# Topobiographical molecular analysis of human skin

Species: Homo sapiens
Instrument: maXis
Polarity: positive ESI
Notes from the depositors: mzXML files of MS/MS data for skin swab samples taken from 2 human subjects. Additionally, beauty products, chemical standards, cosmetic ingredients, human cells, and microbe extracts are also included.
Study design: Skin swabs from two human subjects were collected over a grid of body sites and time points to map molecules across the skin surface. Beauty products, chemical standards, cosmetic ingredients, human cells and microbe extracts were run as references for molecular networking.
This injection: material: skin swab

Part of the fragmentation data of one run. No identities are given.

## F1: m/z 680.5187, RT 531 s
224.169;501 / 251.052;1111 / 307.101;697 / 327.078;3594 / 328.076;1002 / 337.110;784 / 338.104;676 / 365.141;1307 / 366.143;850 / 367.140;523
383.140;6318 / 384.143;2070 / 425.192;501 / 439.204;4204 / 440.206;3093 / 495.267;2201 / 496.270;1982 / 607.386;959 / 663.452;10000 / 664.456;7734
665.462;1307 / 666.480;654

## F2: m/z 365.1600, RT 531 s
105.030;8333 / 150.979;10000 / 184.891;7918 / 192.944;7918 / 243.100;5418 / 253.871;9585 / 363.382;7918

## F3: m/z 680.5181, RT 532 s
251.050;1349 / 284.726;499 / 307.098;591 / 327.077;4048 / 328.082;1405 / 329.083;684 / 337.106;832 / 365.139;1349 / 382.932;481 / 383.140;5693
384.147;1294 / 439.204;6304 / 440.209;1183 / 441.206;906 / 495.266;3623 / 496.266;850 / 497.271;703 / 607.389;2200 / 608.402;1146 / 663.450;10000
664.458;8320 / 665.459;1460

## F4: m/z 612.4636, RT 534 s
115.111;886 / 173.151;560 / 185.136;1142 / 214.155;1305 / 231.194;769 / 235.162;723 / 243.187;676 / 253.218;560 / 272.198;560 / 272.695;653
301.219;723 / 427.307;746 / 462.820;560 / 543.386;862 / 600.441;839 / 600.937;606 / 601.440;769 / 608.946;8489 / 609.448;10000 / 609.949;7460
610.442;3473 / 610.941;886

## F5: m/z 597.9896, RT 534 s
101.097;1642 / 115.112;4214 / 117.090;2784 / 161.126;1785 / 173.154;10000 / 174.156;2928 / 214.157;3143 / 231.196;3427 / 233.173;5072 / 241.202;2784
243.175;1714 / 269.721;3714 / 272.198;2641 / 289.238;3642 / 290.248;2071 / 298.739;1928 / 327.756;3427 / 330.239;2856 / 356.787;3642 / 445.327;1785
464.366;1714 / 502.895;1714

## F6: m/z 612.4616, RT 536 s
115.114;2330 / 116.117;3009 / 173.152;6699 / 185.134;2524 / 214.154;9416 / 231.195;4563 / 243.176;10000 / 272.700;2426 / 274.197;2330 / 289.238;5145
323.246;2330 / 330.234;2330 / 357.892;2620 / 363.264;2330 / 370.251;2330 / 371.239;2913 / 487.328;3009 / 545.371;2913 / 600.933;3398 / 609.443;5825
609.948;5922 / 612.459;4467

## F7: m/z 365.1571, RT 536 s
107.071;8695 / 128.955;9132 / 134.107;10000 / 215.190;10000 / 243.093;6954

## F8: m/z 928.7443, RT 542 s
117.089;784 / 173.151;895 / 175.032;709 / 227.128;746 / 227.200;10000 / 228.202;1232 / 229.197;821 / 234.175;746 / 375.253;933 / 383.170;784
386.309;859 / 405.333;746 / 406.972;821 / 464.075;1008 / 528.703;933 / 687.426;746 / 698.527;821 / 911.666;821 / 924.008;784 / 925.698;1978
926.206;1380 / 926.697;1343

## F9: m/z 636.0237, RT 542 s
101.097;5069 / 173.153;5069 / 231.191;2959 / 241.198;3240 / 283.261;6760 / 292.311;3380 / 293.216;2959 / 296.935;3380 / 327.758;2959 / 335.284;3099
355.287;3380 / 366.275;3240 / 400.807;2959 / 489.112;4226 / 530.817;3240 / 616.395;3099 / 626.770;3099 / 626.968;10000 / 628.986;3099 / 629.460;5636
630.473;3804 / 631.047;3240

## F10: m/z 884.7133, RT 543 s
107.964;551 / 173.156;507 / 227.201;10000 / 228.204;2004 / 229.211;374 / 263.867;418 / 315.250;485 / 404.861;463 / 428.737;463 / 477.238;418
517.033;441 / 581.013;529 / 747.781;418 / 832.530;463 / 882.276;441 / 882.603;331 / 882.682;352

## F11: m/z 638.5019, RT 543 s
115.109;2025 / 117.090;1800 / 155.141;650 / 173.153;1601 / 231.195;1175 / 270.706;725 / 283.261;700 / 290.251;625 / 299.241;700 / 388.277;625
543.383;750 / 626.976;1601 / 627.481;800 / 627.984;750 / 629.456;1300 / 629.954;1325 / 630.453;625 / 632.782;725 / 635.489;7778 / 635.991;10000
636.498;4374 / 636.992;2675

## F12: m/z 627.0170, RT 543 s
117.090;3059 / 158.860;2471 / 173.156;4119 / 176.135;2942 / 186.126;2471 / 231.196;3765 / 268.981;3059 / 308.297;3999 / 321.328;4707 / 322.374;2471
330.243;2705 / 356.776;2471 / 432.810;2705 / 503.854;2705 / 597.625;2705 / 611.961;2825 / 623.490;3411 / 623.826;2588 / 624.144;2588 / 624.333;3059
624.585;10000 / 624.795;4587

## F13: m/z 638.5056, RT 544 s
115.111;836 / 116.115;429 / 117.092;565 / 159.138;508 / 173.154;1469 / 174.152;531 / 214.159;475 / 231.194;712 / 233.175;644 / 243.168;486
269.717;452 / 275.219;565 / 289.235;757 / 626.976;1807 / 627.477;2068 / 627.981;1028 / 629.462;1322 / 629.961;452 / 635.490;10000 / 635.991;9457
636.495;3933 / 636.991;1458

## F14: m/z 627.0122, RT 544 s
115.112;4251 / 171.140;2758 / 173.152;10000 / 184.885;2644 / 214.156;2873 / 231.193;3908 / 232.202;2644 / 233.172;3908 / 241.037;2873 / 255.230;5859
272.193;2644 / 283.269;2988 / 298.740;2644 / 301.709;2988 / 303.888;3217 / 321.325;3676 / 328.262;2758 / 588.957;2873 / 595.130;2873 / 624.477;4138
624.569;4713 / 625.472;8159

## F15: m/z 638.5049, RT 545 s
115.111;636 / 116.114;298 / 117.091;331 / 173.153;1272 / 175.131;358 / 214.158;285 / 231.196;570 / 233.175;431 / 243.172;331 / 269.721;649
283.261;616 / 298.739;298 / 359.257;292 / 626.975;1577 / 627.476;1571 / 627.979;716 / 629.457;451 / 630.458;278 / 635.490;10000 / 635.992;8003
636.492;5356 / 636.990;1246

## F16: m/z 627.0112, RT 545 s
115.110;8422 / 117.093;7367 / 159.140;3859 / 173.156;8422 / 175.134;4036 / 193.142;3859 / 214.157;8948 / 231.195;4386 / 249.217;4386 / 251.012;4562
261.707;4211 / 269.715;10000 / 308.243;4036 / 321.327;9299 / 359.262;4211 / 368.745;4912 / 421.228;4737 / 427.311;4036 / 487.345;7542 / 543.372;4036
624.583;4912 / 625.130;4562

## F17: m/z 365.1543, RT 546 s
107.964;6248 / 165.077;7189 / 214.966;6873 / 240.278;6248 / 243.101;5938 / 244.102;10000 / 285.269;7499 / 303.161;5938 / 348.896;6248

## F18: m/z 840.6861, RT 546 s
115.081;213 / 146.061;236 / 216.923;224 / 227.200;10000 / 228.203;2133 / 229.216;224 / 277.887;224 / 299.155;224 / 337.106;236 / 339.172;224
365.143;224 / 404.789;224 / 461.222;258 / 510.880;236 / 575.491;247 / 676.509;247 / 730.527;224 / 771.087;258 / 810.126;224 / 836.379;258
836.573;247 / 837.458;236

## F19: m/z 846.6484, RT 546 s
112.089;2211 / 157.116;2001 / 223.074;2001 / 227.197;7266 / 228.201;6108 / 229.205;4844 / 247.090;2001 / 257.128;2211 / 269.715;2316 / 362.896;2105
377.288;3159 / 507.838;2316 / 592.852;2105 / 612.900;2211 / 645.414;5368 / 646.416;2527 / 676.698;2316 / 720.668;2211 / 798.067;2316 / 842.648;10000
843.644;6211 / 844.652;2948

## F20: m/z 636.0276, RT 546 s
115.111;2348 / 117.091;2614 / 159.137;801 / 173.152;5724 / 175.132;745 / 231.197;2119 / 233.174;1145 / 241.203;840 / 269.718;1184 / 270.219;764
298.742;1088 / 299.242;859 / 301.214;783 / 327.757;955 / 356.779;1050 / 626.975;10000 / 627.478;5248 / 627.980;2348 / 628.482;783 / 629.451;2596
629.957;2920 / 630.452;726

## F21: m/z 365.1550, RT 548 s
105.032;6969 / 107.967;10000 / 165.082;6058 / 171.111;5758 / 175.953;5758 / 192.946;5758 / 226.948;6058 / 243.097;6969

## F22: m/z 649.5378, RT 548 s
173.145;3333 / 227.203;3460 / 261.711;3076 / 309.208;3460 / 337.104;7179 / 423.832;3333 / 432.318;3076 / 480.824;2948 / 511.843;3205 / 626.964;4102
640.953;5510 / 641.009;6279 / 641.496;7562 / 645.958;4873 / 646.157;3205 / 646.292;3076 / 646.457;8076 / 646.798;3205 / 646.948;6410 / 647.412;8717
647.462;10000 / 647.959;3333

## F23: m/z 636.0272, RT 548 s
101.097;895 / 115.074;1246 / 115.111;3803 / 117.092;2780 / 173.152;4663 / 175.133;1853 / 233.179;990 / 289.236;926 / 298.745;1565 / 301.712;895
327.764;1087 / 387.276;1406 / 389.253;926 / 472.865;926 / 545.367;926 / 626.977;10000 / 627.476;9621 / 627.980;2268 / 628.476;1246 / 629.461;2844
629.951;1565 / 634.489;2237

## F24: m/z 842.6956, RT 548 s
115.070;505 / 184.183;457 / 195.148;457 / 227.201;10000 / 228.203;1875 / 229.208;793 / 271.233;457 / 302.971;481 / 317.152;481 / 362.897;457
365.132;457 / 369.790;553 / 481.343;481 / 489.346;361 / 509.798;457 / 558.459;457 / 804.117;625 / 839.645;817 / 840.641;4807

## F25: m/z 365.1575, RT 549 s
164.077;6334 / 184.886;5667 / 197.980;7001 / 203.181;7668 / 243.098;10000 / 277.102;7001 / 319.276;6334

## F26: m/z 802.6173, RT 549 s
173.153;2783 / 180.105;1826 / 227.202;6173 / 228.202;10000 / 229.208;4001 / 231.199;2956 / 269.714;1739 / 298.238;1739 / 312.298;1739 / 342.921;2261
365.142;2956 / 372.281;2001 / 393.903;2001 / 429.858;1826 / 435.283;1913 / 568.070;2086 / 573.375;1739 / 601.395;2696 / 714.990;1826 / 798.621;7568
799.623;6783 / 800.611;2174

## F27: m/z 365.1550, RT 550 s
107.969;7600 / 149.019;8403 / 158.962;8804 / 192.946;8403 / 219.060;8403 / 243.099;6400 / 248.164;7600 / 311.828;8002 / 319.895;10000 / 335.175;7600

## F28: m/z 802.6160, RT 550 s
159.859;1719 / 188.103;1719 / 227.199;4689 / 228.202;10000 / 229.202;1641 / 230.204;2656 / 270.232;2423 / 302.262;1641 / 309.288;1563 / 328.251;1719
405.318;1563 / 436.853;1641 / 441.970;1719 / 443.313;1641 / 465.335;1719 / 505.386;2032 / 601.392;9692 / 623.886;1875 / 701.420;1641 / 798.615;7111
799.609;6093 / 800.621;1719

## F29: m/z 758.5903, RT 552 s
155.064;1264 / 227.199;10000 / 228.202;9079 / 229.204;8103 / 230.204;1724 / 233.176;1264 / 263.225;1322 / 263.851;1207 / 271.881;1494 / 288.175;1494
299.238;1322 / 301.205;1494 / 321.284;2068 / 324.290;1322 / 393.245;1379 / 525.858;1322 / 557.361;2815 / 558.363;2529 / 754.593;7703 / 755.605;6491
756.513;1667 / 756.595;2183

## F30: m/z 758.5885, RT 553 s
107.964;1982 / 115.074;1810 / 131.108;1896 / 220.177;1810 / 227.199;10000 / 228.207;5945 / 238.190;2241 / 272.153;1896 / 337.101;2673 / 349.279;2327
385.055;2414 / 406.358;1810 / 452.443;1896 / 471.017;2241 / 503.863;1810 / 513.337;1896 / 543.386;1810 / 648.734;1810 / 669.523;1982 / 754.594;7757
755.594;3016 / 756.786;2069

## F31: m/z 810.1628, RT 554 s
107.968;4809 / 115.112;6537 / 160.141;4230 / 173.151;4424 / 195.153;4809 / 211.147;3654 / 227.201;10000 / 228.211;5191 / 255.159;6343 / 283.263;6537
284.276;3654 / 292.219;4424 / 297.209;3845 / 321.906;4230 / 322.299;4230 / 355.073;4424 / 356.269;5000 / 365.138;6155 / 457.255;4615 / 576.837;3654
760.584;4230 / 808.040;3654

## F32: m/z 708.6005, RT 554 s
101.097;511 / 227.200;10000 / 228.203;1724 / 229.202;606 / 251.040;435 / 319.983;511 / 320.236;454 / 327.076;417 / 365.136;2216 / 366.142;720
369.789;568 / 376.844;435 / 379.202;417 / 383.139;474 / 383.189;530 / 439.197;511 / 441.072;398 / 467.356;398 / 492.207;454 / 495.262;625
663.446;985 / 681.179;435

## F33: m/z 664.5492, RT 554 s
99.082;2990 / 117.091;3298 / 173.152;3917 / 231.197;3815 / 232.182;2268 / 244.177;3298 / 257.029;2474 / 267.161;2577 / 283.266;10000 / 301.715;2268
309.277;3710 / 349.249;2268 / 430.295;2371 / 520.737;2371 / 551.319;2577 / 655.993;6287 / 658.477;4123 / 659.152;2371 / 661.521;2577 / 661.851;2474
662.150;3091 / 662.492;2474

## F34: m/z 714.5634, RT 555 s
105.034;2985 / 177.089;4478 / 177.113;2985 / 216.133;2985 / 227.202;9553 / 228.205;10000 / 243.943;3134 / 317.201;2835 / 341.299;2985 / 385.141;2835
488.320;3432 / 490.251;3581 / 497.346;3581 / 513.342;7758 / 515.343;2835 / 531.353;2985 / 542.478;2985 / 648.324;3134 / 710.571;6118 / 711.559;6118
712.504;2388 / 712.575;5373

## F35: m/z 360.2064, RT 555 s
105.030;2312 / 107.968;1129 / 163.074;10000 / 164.080;484 / 166.090;565 / 174.020;618 / 190.902;726 / 192.946;618 / 279.201;565 / 309.214;591

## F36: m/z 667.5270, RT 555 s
101.095;757 / 107.968;883 / 116.113;1230 / 174.161;757 / 283.264;2619 / 299.241;883 / 300.201;757 / 309.275;1830 / 311.292;1483 / 356.772;1167
385.813;820 / 387.290;1009 / 415.815;915 / 427.322;852 / 655.990;1009 / 656.502;2177 / 656.995;1861 / 664.509;10000 / 664.681;947 / 665.011;8234
665.511;3754 / 666.010;2555

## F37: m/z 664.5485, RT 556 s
115.112;8051 / 117.091;2920 / 146.095;2300 / 173.154;6990 / 175.129;2300 / 227.200;4423 / 233.170;3982 / 283.263;6636 / 311.289;5133 / 371.817;2567
495.271;2567 / 496.261;2477 / 545.353;2390 / 655.995;10000 / 656.502;8672 / 657.008;6016 / 657.963;2212 / 658.012;2212 / 658.467;3008 / 661.495;2920
662.015;2744 / 662.461;3805

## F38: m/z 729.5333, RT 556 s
115.074;6667 / 189.129;7333 / 214.156;7333 / 321.960;7000 / 323.292;7333 / 333.223;7000 / 337.091;5667 / 378.266;7000 / 381.339;7333 / 391.791;7000
413.944;7000 / 443.849;7333 / 580.074;7000 / 609.764;7000 / 655.334;7667 / 686.433;10000 / 727.833;8000

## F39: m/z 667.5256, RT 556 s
115.112;1398 / 117.091;1151 / 173.153;1329 / 174.157;562 / 231.197;959 / 269.718;671 / 283.264;712 / 284.268;657 / 309.281;781 / 310.282;438
311.294;726 / 330.767;411 / 430.276;479 / 655.998;493 / 656.501;822 / 657.009;657 / 658.469;603 / 664.512;5522 / 665.012;10000 / 665.516;3547
665.963;657 / 666.018;1726

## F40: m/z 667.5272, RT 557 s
115.111;582 / 117.090;484 / 173.156;1088 / 174.156;491 / 214.158;370 / 227.199;446 / 231.198;491 / 233.175;416 / 283.263;408 / 284.264;370
298.734;506 / 309.279;612 / 310.280;355 / 655.993;1209 / 656.495;1489 / 656.997;537 / 657.505;567 / 658.967;476 / 664.511;10000 / 665.013;7754
665.514;4285 / 666.018;1331

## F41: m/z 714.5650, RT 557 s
105.030;4001 / 227.200;2727 / 228.207;3456 / 229.202;4727 / 233.172;3456 / 265.141;4182 / 283.258;4001 / 284.813;3637 / 349.940;3456 / 396.373;3819
407.295;3274 / 441.197;3456 / 443.237;3637 / 447.812;3456 / 470.724;3637 / 509.336;3456 / 513.345;3456 / 578.307;3637 / 670.465;3637 / 711.573;10000
712.589;4909 / 713.056;3819

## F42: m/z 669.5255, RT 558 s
115.112;3078 / 173.153;8807 / 174.155;1551 / 185.133;3723 / 214.156;6015 / 227.200;3437 / 228.204;3221 / 229.203;1837 / 231.196;3413 / 233.177;1361
243.176;5488 / 272.196;2339 / 283.260;1241 / 289.234;1837 / 301.217;1623 / 429.285;1241 / 469.310;1886 / 665.541;1265 / 666.541;2387 / 666.987;10000
667.492;9186 / 667.989;4106

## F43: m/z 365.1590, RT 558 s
142.164;8638 / 192.938;9090 / 192.982;9548 / 363.143;10000

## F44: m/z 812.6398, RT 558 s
115.111;1627 / 117.091;992 / 173.158;912 / 184.073;1031 / 214.156;833 / 223.119;1031 / 261.151;873 / 311.224;1111 / 311.287;952 / 336.778;992
414.822;873 / 595.745;833 / 670.470;912 / 688.828;873 / 735.525;1111 / 767.751;833 / 809.111;1389 / 809.615;6191 / 810.120;10000 / 810.274;1031
810.616;4841 / 811.114;2341

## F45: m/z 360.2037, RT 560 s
105.033;5562 / 106.037;576 / 107.041;576 / 107.966;836 / 158.961;692 / 163.074;10000 / 164.079;1268 / 192.938;576 / 221.113;547 / 241.006;547
252.880;547 / 299.117;547 / 305.161;547 / 311.189;576

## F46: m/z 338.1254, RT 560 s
225.892;8332 / 336.176;10000

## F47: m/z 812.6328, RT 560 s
115.111;1179 / 117.092;1626 / 173.154;2520 / 174.136;894 / 174.157;854 / 227.202;1788 / 243.944;854 / 245.082;854 / 269.726;1057 / 283.268;854
291.210;1626 / 296.096;1016 / 337.102;1626 / 487.310;854 / 499.859;854 / 503.350;854 / 712.488;854 / 808.627;1057 / 809.612;10000 / 810.117;7642
810.616;5732 / 811.110;1666

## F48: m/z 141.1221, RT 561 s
98.072;2065 / 112.087;10000 / 113.084;1087 / 123.065;1087 / 128.973;1250 / 139.052;1141

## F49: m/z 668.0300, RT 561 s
115.112;1250 / 117.090;1316 / 173.154;3318 / 175.132;633 / 227.201;1284 / 228.203;583 / 231.195;1484 / 233.180;567 / 243.179;683 / 283.266;1133
284.258;617 / 309.282;784 / 311.292;734 / 656.002;967 / 656.495;1233 / 657.000;1433 / 658.975;784 / 664.511;6766 / 665.012;10000 / 665.513;5852
666.015;1167 / 666.528;1534

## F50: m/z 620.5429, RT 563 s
182.907;329 / 216.148;313 / 226.871;313 / 227.200;10000 / 228.206;1783 / 229.205;313 / 259.903;329 / 281.248;219 / 291.937;297 / 309.282;282
315.260;344 / 365.143;266 / 366.831;297 / 367.033;329 / 369.797;282 / 500.380;313 / 610.963;297 / 615.971;297 / 617.310;250 / 617.983;282
618.314;219 / 618.487;360

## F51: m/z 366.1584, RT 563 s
128.955;8081 / 151.097;7694 / 155.104;8081 / 214.867;8081 / 243.106;10000

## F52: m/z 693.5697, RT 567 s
117.090;1761 / 173.156;1831 / 174.162;1479 / 203.164;1620 / 231.191;2606 / 255.239;1550 / 269.732;1761 / 278.182;1690 / 291.217;1479 / 298.283;2113
309.278;10000 / 310.284;2958 / 311.294;2606 / 335.280;1690 / 384.354;1620 / 467.310;1479 / 517.775;1479 / 553.359;1620 / 621.418;1690 / 685.003;3663
687.244;1690 / 691.461;1902

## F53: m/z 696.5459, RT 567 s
115.112;753 / 203.161;558 / 244.161;558 / 269.715;607 / 309.277;1505 / 310.284;1141 / 311.303;607 / 314.082;558 / 360.855;898 / 438.341;583
500.366;558 / 622.417;704 / 685.523;995 / 692.624;801 / 693.177;558 / 693.531;7256 / 693.629;1675 / 694.036;10000 / 694.397;777 / 694.541;2014
694.624;1869 / 695.029;971

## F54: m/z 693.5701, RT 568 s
115.111;6399 / 117.089;4879 / 173.154;5917 / 175.131;2399 / 231.197;2959 / 233.169;2959 / 255.931;1999 / 269.710;1920 / 298.738;1999 / 309.280;10000
310.287;4400 / 327.834;2079 / 369.150;1999 / 390.266;2079 / 410.328;1920 / 685.016;3999 / 685.079;2079 / 685.518;7121 / 686.028;2399 / 686.541;3759
688.002;2320 / 691.505;2079

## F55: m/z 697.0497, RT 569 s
115.112;1107 / 117.090;1533 / 173.154;2407 / 226.954;563 / 231.194;621 / 232.202;505 / 233.176;757 / 269.710;505 / 308.267;738 / 309.282;1165
365.136;641 / 685.012;1708 / 685.514;1320 / 686.023;1107 / 692.623;602 / 693.531;9491 / 693.619;932 / 694.033;10000 / 694.533;4503 / 694.637;1417
695.037;1961 / 695.530;680

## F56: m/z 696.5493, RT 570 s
115.110;495 / 117.091;338 / 173.151;809 / 175.133;239 / 231.196;565 / 233.175;460 / 298.740;244 / 310.280;239 / 685.015;1030 / 685.522;634
686.024;722 / 686.514;390 / 687.493;367 / 687.995;378 / 692.624;227 / 693.530;8467 / 693.620;285 / 694.033;10000 / 694.431;227 / 694.533;5361
694.608;279 / 695.032;1729

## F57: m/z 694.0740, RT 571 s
115.110;6135 / 116.114;1449 / 117.089;5169 / 173.154;10000 / 175.132;2609 / 231.197;4058 / 233.173;2077 / 252.191;1353 / 269.717;1787 / 309.278;9903
310.282;1353 / 313.195;1932 / 372.248;1546 / 482.363;1498 / 628.467;1401 / 685.017;5507 / 685.520;3527 / 687.495;1304 / 688.001;1981 / 692.457;1787
692.520;2319

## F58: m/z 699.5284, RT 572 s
115.112;592 / 173.155;672 / 174.157;528 / 231.194;672 / 243.180;432 / 285.000;384 / 310.228;432 / 430.277;528 / 445.317;368 / 543.398;512
545.376;416 / 687.503;512 / 695.538;560 / 695.900;368 / 696.007;8384 / 696.509;10000 / 696.627;400 / 696.760;368 / 697.012;5938 / 697.515;3120
697.714;688 / 698.006;720

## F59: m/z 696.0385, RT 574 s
115.110;456 / 117.091;726 / 173.154;649 / 175.129;294 / 231.195;487 / 241.199;278 / 309.276;417 / 310.281;255 / 311.291;402 / 563.360;232
685.017;750 / 685.519;479 / 686.024;518 / 686.522;332 / 687.491;371 / 692.623;510 / 693.412;294 / 693.531;10000 / 693.617;448 / 694.033;6602
694.198;263 / 694.535;3083

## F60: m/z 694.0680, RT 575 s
115.075;1840 / 115.113;1887 / 117.089;3442 / 173.154;10000 / 174.156;2217 / 175.136;3350 / 185.133;3821 / 214.152;1556 / 231.195;4480 / 233.174;3396
243.176;1792 / 269.716;9102 / 272.198;3916 / 289.236;1746 / 291.217;2595 / 298.739;2170 / 308.245;1556 / 309.282;4199 / 327.756;2264 / 347.279;4246
685.026;2406 / 686.021;1981

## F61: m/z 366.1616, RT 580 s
129.990;7998 / 141.108;10000 / 183.865;10000 / 243.095;9501 / 319.287;9501 / 324.330;10000

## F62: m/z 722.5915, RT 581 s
115.111;9325 / 173.152;10000 / 175.132;4944 / 233.169;5056 / 236.194;2584 / 251.183;4045 / 269.714;5394 / 270.212;2809 / 308.746;2584 / 386.309;2697
423.005;2697 / 522.290;2922 / 548.393;2809 / 579.361;3372 / 636.432;3035 / 672.758;2809 / 685.434;2697 / 715.038;4156 / 718.785;2922 / 719.551;3260
720.214;3483 / 720.620;3483

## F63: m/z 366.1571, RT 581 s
106.037;6500 / 151.100;5000 / 243.101;10000 / 257.999;4750 / 284.816;5750 / 311.108;5500 / 332.146;5000
